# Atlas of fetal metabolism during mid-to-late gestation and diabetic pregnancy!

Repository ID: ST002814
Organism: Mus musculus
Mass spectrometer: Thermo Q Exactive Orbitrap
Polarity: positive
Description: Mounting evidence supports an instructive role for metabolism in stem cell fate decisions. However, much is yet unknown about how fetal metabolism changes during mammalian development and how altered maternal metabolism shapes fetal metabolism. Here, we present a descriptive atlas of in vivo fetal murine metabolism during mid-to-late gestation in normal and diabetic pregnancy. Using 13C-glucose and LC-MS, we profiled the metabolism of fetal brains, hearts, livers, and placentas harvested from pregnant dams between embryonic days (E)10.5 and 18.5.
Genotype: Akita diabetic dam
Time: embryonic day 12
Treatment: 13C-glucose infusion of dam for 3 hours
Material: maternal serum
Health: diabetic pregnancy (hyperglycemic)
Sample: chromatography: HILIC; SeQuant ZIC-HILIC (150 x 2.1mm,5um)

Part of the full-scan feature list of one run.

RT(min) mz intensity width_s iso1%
5.39 147.1124 3.7e5 33 7
5.39 244.0919 3.6e5 27 10
5.39 409.0814 2.4e5 21 -
5.39 279.0286 2.4e5 24 -
5.39 239.0073 2.4e5 30 -
5.39 222.0965 2.2e5 37 13
5.39 261.1436 2.0e5 30 12
5.39 204.0861 1.9e5 34 -
5.39 623.1212 1.8e5 21 -
5.39 444.1360 1.6e5 24 19
5.39 119.0702 1.6e5 21 -
5.39 193.1179 1.3e5 21 -
5.39 359.1200 1.1e5 18 -
5.39 501.0549 9.9e4 30 -
5.39 412.1385 9.3e4 21 -
5.39 165.0307 8.2e4 21 -
5.39 295.1278 7.9e4 24 -
5.39 246.1092 7.0e4 18 -
5.39 276.1950 6.6e4 119 -
5.39 382.0914 6.5e4 18 -
5.39 408.0860 6.3e4 21 -
5.39 443.0520 6.1e4 12 -
5.39 301.0102 5.9e4 46 -
5.39 197.0577 5.8e4 27 -
5.39 814.2234 4.9e4 24 51
5.39 359.1834 3.3e4 27 -
5.39 257.1122 3.3e4 27 -
5.39 512.1447 3.0e4 15 -
5.39 182.0478 2.9e4 15 -
5.39 143.1063 2.4e4 49 -
5.39 266.1225 2.3e4 24 -
5.39 207.1234 2.2e4 71 -
5.39 587.0174 2.2e4 24 -
5.44 371.1563 2.5e5 30 14
5.44 431.0632 2.0e5 24 12
5.44 631.1085 1.4e5 24 21
5.44 200.9783 1.3e5 21 -
5.44 194.0477 1.0e5 27 -
5.44 212.0141 8.4e4 43 -
5.44 509.0405 6.2e4 30 -
5.44 244.0743 5.5e4 24 -
5.44 653.0904 5.5e4 27 -
5.44 634.1654 5.2e4 24 -
5.44 201.0128 5.2e4 24 -
5.44 527.0510 5.0e4 30 -
5.44 154.0489 4.9e4 37 -
5.44 430.0670 4.7e4 24 -
5.44 212.1111 3.8e4 24 -
5.44 823.1540 3.8e4 18 -
5.44 624.1099 3.7e4 21 -
5.44 450.0941 3.6e4 37 -
5.44 264.0472 3.5e4 27 -
5.44 447.0372 3.2e4 18 -
5.44 183.0414 2.9e4 21 -
5.44 151.0961 2.0e4 69 -
5.49 396.1071 3.3e5 18 12
5.49 263.1228 2.7e5 27 13
5.49 518.1746 2.4e5 15 20
5.49 118.0988 2.3e5 18 -
5.49 526.1601 2.3e5 15 21
5.49 188.1276 2.2e5 27 -
5.49 212.1254 1.5e5 21 -
5.49 201.0803 1.4e5 12 -
5.49 529.2173 1.2e5 18 -
5.49 439.0516 1.1e5 30 -
5.49 213.0935 8.9e4 43 -
5.49 201.0868 7.5e4 31 -
5.49 525.1637 6.6e4 15 -
5.49 158.0443 6.3e4 24 -
5.49 249.1438 5.1e4 12 -
5.49 212.0523 4.5e4 46 -
5.49 845.1371 4.3e4 27 -
5.49 642.1506 4.0e4 24 -
5.49 639.0911 3.3e4 24 -
5.49 420.1236 3.1e4 18 -
5.49 654.3292 3.0e4 62 -
5.49 275.1228 2.9e4 30 -
5.49 831.3183 2.8e4 34 -
5.49 90.6904 2.8e4 18 -
5.49 79.5318 2.5e4 12 -
5.49 834.5969 2.5e4 43 -
5.49 512.1639 2.3e4 15 -
5.49 193.1331 2.2e4 43 -
5.54 175.0709 3.2e5 27 10
5.54 118.1015 2.9e5 12 -
5.54 645.1047 2.2e5 27 19
5.54 282.1187 2.0e5 24 -
5.54 212.0621 1.4e5 30 -
5.54 212.1754 1.4e5 49 -
5.54 259.0527 1.4e5 27 -
5.54 166.1069 6.2e4 27 -
5.54 212.0739 6.2e4 27 -
5.54 604.1370 4.1e4 12 -
5.54 219.1737 4.0e4 262 -
5.54 186.0757 3.9e4 43 -
5.54 276.1545 3.5e4 18 -
5.54 278.1224 3.2e4 18 -
5.54 500.2951 3.1e4 18 -
5.54 182.1018 3.1e4 24 -
5.54 201.0334 3.0e4 18 -
5.54 759.5694 2.8e4 37 -
5.54 430.2535 2.8e4 15 -
5.54 217.1540 2.8e4 24 -
5.54 104.0593 2.3e4 31 -
5.59 118.1198 3.9e5 28 -
5.59 118.0731 3.7e5 12 -
5.59 130.1588 2.5e5 28 11
5.59 118.0817 2.1e5 25 -
5.59 356.2164 2.1e5 21 18
5.59 422.1032 1.8e5 21 -
5.59 445.0595 1.2e5 40 -
5.59 614.1786 6.7e4 65 40
5.59 159.1123 6.1e4 46 -
5.59 245.0758 5.9e4 21 -
5.59 170.1163 5.7e4 34 -
5.59 130.1249 5.2e4 25 -
5.59 185.1644 4.8e4 31 -
5.59 421.1067 4.5e4 15 -
5.59 552.1570 3.6e4 12 -
5.59 408.1072 2.7e4 12 -
5.59 171.1375 2.7e4 46 -
5.59 201.0709 2.5e4 21 -
5.59 226.1066 2.3e4 21 -
5.64 212.0904 2.8e5 18 -
5.64 124.0867 2.1e5 46 -
5.64 212.1291 1.6e5 37 -
5.64 482.1531 1.1e5 28 -
5.64 164.0734 1.1e5 24 -
5.64 292.1492 1.1e5 21 -
5.64 212.1050 1.0e5 27 -
5.64 339.1750 9.3e4 24 -
5.64 272.0881 7.4e4 15 -
5.64 84.0812 6.6e4 28 -
5.64 130.1020 6.1e4 15 -
5.64 212.1166 6.0e4 21 -
5.64 327.0067 6.0e4 59 -
5.64 500.0806 4.5e4 18 -
5.64 657.2004 4.5e4 56 -
5.64 130.0907 4.4e4 15 -
5.64 172.0363 4.2e4 22 -
5.64 235.1280 3.9e4 15 -
5.64 731.2582 3.7e4 15 -
5.64 399.3566 3.6e4 18 -
5.64 116.1434 3.2e4 19 -
5.64 216.1224 3.2e4 46 -
5.64 604.3738 3.2e4 12 -
5.64 351.1747 3.1e4 15 -
5.64 298.0945 3.1e4 19 -
5.64 667.0851 2.9e4 27 -
5.64 104.0824 2.6e4 27 -
5.64 188.0912 2.4e4 25 -
5.64 168.0651 2.1e4 31 -
5.69 118.0516 3.9e5 15 -
5.69 341.1727 2.3e5 22 15
5.69 212.0116 1.4e5 18 -
5.69 118.0498 1.1e5 25 -
5.69 155.0099 7.0e4 28 -
5.69 245.0153 5.8e4 52 -
5.69 187.1071 5.0e4 31 -
5.69 923.4627 4.4e4 40 113
5.69 147.0469 4.1e4 19 -
5.69 336.2000 3.9e4 13 -
5.69 924.0193 3.8e4 22 -
5.69 352.1695 3.6e4 15 -
5.69 368.2165 3.4e4 15 -
5.69 831.4157 3.2e4 28 -
5.69 404.9838 3.0e4 13 -
5.69 304.1489 2.7e4 12 -
5.69 196.0632 2.4e4 12 -
5.69 81.4720 2.3e4 12 -
5.74 240.1081 1.4e5 25 -
5.74 267.0576 1.2e5 19 -
5.74 162.0215 8.0e4 72 -
5.74 171.0893 6.2e4 31 -
5.74 118.1036 6.1e4 28 -
5.74 100.0395 4.7e4 25 -
5.74 745.2529 4.6e4 16 -
5.74 170.0846 4.4e4 22 -
5.74 180.0319 3.7e4 69 -
5.74 831.2175 2.6e4 25 -
5.74 222.1080 2.5e4 19 -
5.74 201.1115 1.8e4 22 -
5.74 118.0629 1.7e4 25 -
5.80 224.1121 1.9e5 47 20
5.80 923.3509 5.6e4 22 98
5.80 170.0678 5.0e4 31 -
5.80 170.1502 4.9e4 31 -
5.80 923.2396 4.5e4 19 170
5.80 871.9232 3.7e4 13 -
5.85 70.0657 4.0e5 10 -
5.85 230.1326 6.5e4 25 -
5.85 337.1591 5.9e4 25 -
5.85 245.1486 4.5e4 22 -
5.85 831.1161 4.1e4 19 -
5.85 227.1221 2.5e4 19 -
5.90 116.0672 2.9e5 29 -
5.90 116.0885 2.0e5 9 -
5.90 160.0964 1.8e5 40 -
5.90 116.0626 1.7e5 26 11
5.90 116.0870 1.7e5 29 -
